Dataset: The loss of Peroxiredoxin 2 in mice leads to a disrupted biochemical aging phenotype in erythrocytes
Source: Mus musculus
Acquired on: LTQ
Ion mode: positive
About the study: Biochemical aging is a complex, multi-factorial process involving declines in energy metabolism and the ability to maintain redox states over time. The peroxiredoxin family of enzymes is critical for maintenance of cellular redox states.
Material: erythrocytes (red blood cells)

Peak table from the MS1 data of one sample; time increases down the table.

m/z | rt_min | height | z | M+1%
842.0 | 5.77 | 4.8e4 | - | -
824.5 | 5.77 | 4.5e4 | - | -
439.3 | 5.77 | 4.3e4 | - | -
386.1 | 5.77 | 4.2e4 | - | -
445.4 | 5.77 | 4.1e4 | 1 | 43
320.3 | 5.77 | 3.1e4 | - | -
740.5 | 5.77 | 2.7e4 | - | -
336.3 | 5.77 | 2.6e4 | - | -
387.3 | 5.77 | 2.5e4 | - | -
845.4 | 5.77 | 1.9e4 | - | -
244.2 | 5.77 | 1.5e4 | - | -
568.5 | 5.77 | 1.5e4 | - | -
826.2 | 5.77 | 1.2e4 | - | -
556.4 | 5.77 | 1.2e4 | - | -
586.6 | 5.77 | 1.2e4 | - | -
778.6 | 5.77 | 1.1e4 | - | -
429.3 | 5.77 | 1.1e4 | - | -
344.0 | 5.78 | 5.5e4 | - | -
369.4 | 5.78 | 4.1e4 | - | -
407.2 | 5.78 | 4.1e4 | - | -
851.4 | 5.78 | 1.7e4 | 1 | 72
321.3 | 5.78 | 1.7e4 | - | -
775.6 | 5.78 | 1.6e4 | - | -
861.2 | 5.78 | 1.5e4 | - | -
317.2 | 5.78 | 1.5e4 | - | -
789.5 | 5.78 | 1.5e4 | - | -
567.6 | 5.78 | 1.1e4 | - | -
876.2 | 5.78 | 1.1e4 | - | -
347.6 | 5.78 | 9.7e3 | - | -
678.5 | 5.79 | 3.8e4 | - | -
349.3 | 5.79 | 2.5e4 | - | -
468.2 | 5.79 | 2.4e4 | - | -
801.7 | 5.79 | 2.1e4 | - | -
133.1 | 5.79 | 1.7e4 | - | -
337.4 | 5.79 | 1.7e4 | - | -
630.4 | 5.79 | 1.6e4 | - | -
644.3 | 5.79 | 1.5e4 | - | -
322.3 | 5.79 | 1.5e4 | - | -
843.5 | 5.79 | 1.4e4 | - | -
347.2 | 5.79 | 1.4e4 | - | -
